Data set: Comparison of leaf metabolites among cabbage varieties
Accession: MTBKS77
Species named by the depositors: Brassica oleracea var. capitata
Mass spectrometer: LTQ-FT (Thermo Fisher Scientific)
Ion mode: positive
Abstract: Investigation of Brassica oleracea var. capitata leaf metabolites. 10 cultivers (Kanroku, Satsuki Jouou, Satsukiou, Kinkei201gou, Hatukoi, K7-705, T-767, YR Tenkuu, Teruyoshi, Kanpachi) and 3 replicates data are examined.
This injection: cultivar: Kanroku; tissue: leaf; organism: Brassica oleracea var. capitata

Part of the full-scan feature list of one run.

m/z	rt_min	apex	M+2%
379.038	50.55	1.1e5	-
380.032	50.80	2.3e5	-
235.180	50.83	6.0e5	-
768.563	50.97	1.1e5	12
236.184	51.06	1.4e5	-
377.041	51.08	1.6e5	-
381.035	51.11	5.2e4	-
235.180	51.20	6.5e5	-
380.032	51.20	2.4e5	-
378.035	51.37	8.6e5	-
381.035	51.37	5.3e4	-
1124.721	51.37	5.1e4	-
377.041	51.40	1.6e5	-
732.529	51.43	6.5e4	12
732.562	51.46	5.9e5	7
376.038	51.64	1.0e6	-
378.035	51.64	9.2e5	29
235.180	51.64	6.8e5	-
377.041	51.75	1.7e5	-
1124.721	51.75	5.5e4	-
236.184	51.89	1.6e5	-
391.284	51.89	9.9e4	-
236.184	51.94	1.3e5	-
379.038	51.99	1.2e5	-
1140.658	52.08	1.4e5	-
378.035	52.11	8.7e5	-
377.041	52.13	1.5e5	-
236.184	52.16	1.5e5	-
956.632	52.19	7.9e4	-
378.035	52.22	8.0e5	-
842.673	52.27	1.5e5	-
1139.654	52.36	1.9e5	-
843.676	52.36	8.4e4	-
377.041	52.42	1.4e5	-
236.184	52.47	1.4e5	-
379.038	52.53	1.0e5	-
607.292	52.65	1.3e6	7
724.371	52.65	7.0e4	-
794.578	52.70	9.7e4	-
235.180	52.80	6.0e5	-
1123.680	52.85	9.6e5	-
1141.660	52.85	5.9e4	-
378.035	52.87	6.9e5	-
1126.689	52.87	6.5e4	-
1105.668	52.98	5.0e4	-
1124.610	53.08	7.0e4	-
378.035	53.10	7.0e5	-
235.180	53.10	6.1e5	-
377.041	53.10	1.3e5	-
816.657	53.10	7.3e4	-
1124.683	53.26	6.5e5	-
1123.606	53.26	1.1e5	-
1124.721	53.28	5.2e4	-
1125.687	53.34	2.3e5	-
495.114	53.36	5.7e4	-
380.032	53.39	2.0e5	-
493.117	53.39	5.0e4	-
726.326	53.47	6.2e4	-
726.360	53.49	5.1e5	-
378.035	53.52	6.9e5	-
235.180	53.54	6.1e5	-
236.184	53.68	1.2e5	-
378.035	53.73	7.1e5	-
724.492	53.78	6.7e4	-
380.032	53.83	2.0e5	-
377.041	53.83	1.3e5	-
379.038	53.83	9.7e4	-
235.165	53.83	5.8e4	-
378.035	53.91	6.4e5	-
1124.721	53.97	4.9e4	-
236.184	54.07	1.3e5	-
380.032	54.15	1.9e5	-
235.180	54.34	6.2e5	-
766.547	54.42	7.4e4	-
282.279	54.47	7.1e4	-
378.035	54.90	6.0e5	-
377.041	54.90	1.2e5	-
236.184	54.93	1.3e5	-
376.046	55.04	7.9e4	-
378.018	55.04	5.5e4	-
609.281	55.07	2.8e6	5
376.038	55.07	1.9e6	92
235.180	55.07	9.6e5	-
540.612	55.07	7.3e5	-
380.032	55.07	5.4e5	12
1101.700	55.07	4.4e5	22
810.399	55.07	1.8e5	-
625.276	55.07	8.6e4	-
309.997	55.10	2.1e5	16
376.043	55.10	1.8e5	-
811.921	55.10	1.3e5	-
810.939	55.10	7.5e4	-
810.417	55.12	1.1e6	-
810.374	55.12	1.6e5	-
609.303	55.12	9.6e4	-
818.415	55.12	9.4e4	-
610.275	55.12	5.5e4	-
1360.763	55.12	5.2e4	-
236.184	55.15	1.5e5	-
311.995	55.18	1.7e5	11
307.994	55.20	7.9e4	-
818.916	55.20	6.7e4	-
1114.555	55.20	5.0e4	-
308.001	55.23	9.5e5	83
811.420	55.23	4.4e5	-
309.004	55.23	1.3e5	-
810.437	55.23	8.6e4	-
810.339	55.23	5.6e4	-
307.998	55.25	1.3e5	-
308.002	55.28	9.0e5	86
376.040	55.28	2.9e5	-
609.270	55.28	2.3e5	-
235.184	55.28	6.0e4	-
235.180	55.41	3.0e5	-
267.951	55.41	5.7e4	-
309.004	55.44	1.1e5	-
265.954	55.44	5.6e4	-
376.039	55.51	8.5e4	-
311.995	55.59	1.2e5	-
378.035	55.78	7.4e4	-
311.995	55.83	1.7e5	-
309.004	55.83	9.4e4	-
307.998	55.86	1.3e5	-
540.947	55.86	7.5e4	-
811.401	55.86	7.5e4	-
267.951	55.86	6.3e4	-
235.180	55.89	3.1e5	-
235.180	55.99	2.7e5	-
265.954	56.04	6.1e4	-
236.184	56.07	6.2e4	-
810.400	56.15	1.5e5	-
235.180	56.17	3.0e5	-
376.038	56.17	1.3e5	-
311.001	56.17	1.1e5	-
265.954	56.17	6.9e4	-
267.951	56.17	6.9e4	-
609.238	56.17	6.3e4	-
609.270	56.20	1.4e5	-
308.001	56.38	8.6e5	1
235.180	56.38	3.3e5	-
311.995	56.38	2.2e5	-
376.038	56.38	1.3e5	92
311.002	56.38	1.2e5	-
540.613	56.38	1.0e5	-
1101.670	56.38	8.7e4	-
265.954	56.38	7.0e4	-
235.179	56.41	6.8e4	-
235.180	56.62	2.2e5	-
376.039	56.70	7.5e4	-
810.900	56.81	1.4e5	-
376.038	56.81	1.4e5	-
540.612	56.81	8.8e4	-
265.954	56.81	8.3e4	-
311.001	56.83	1.1e5	-
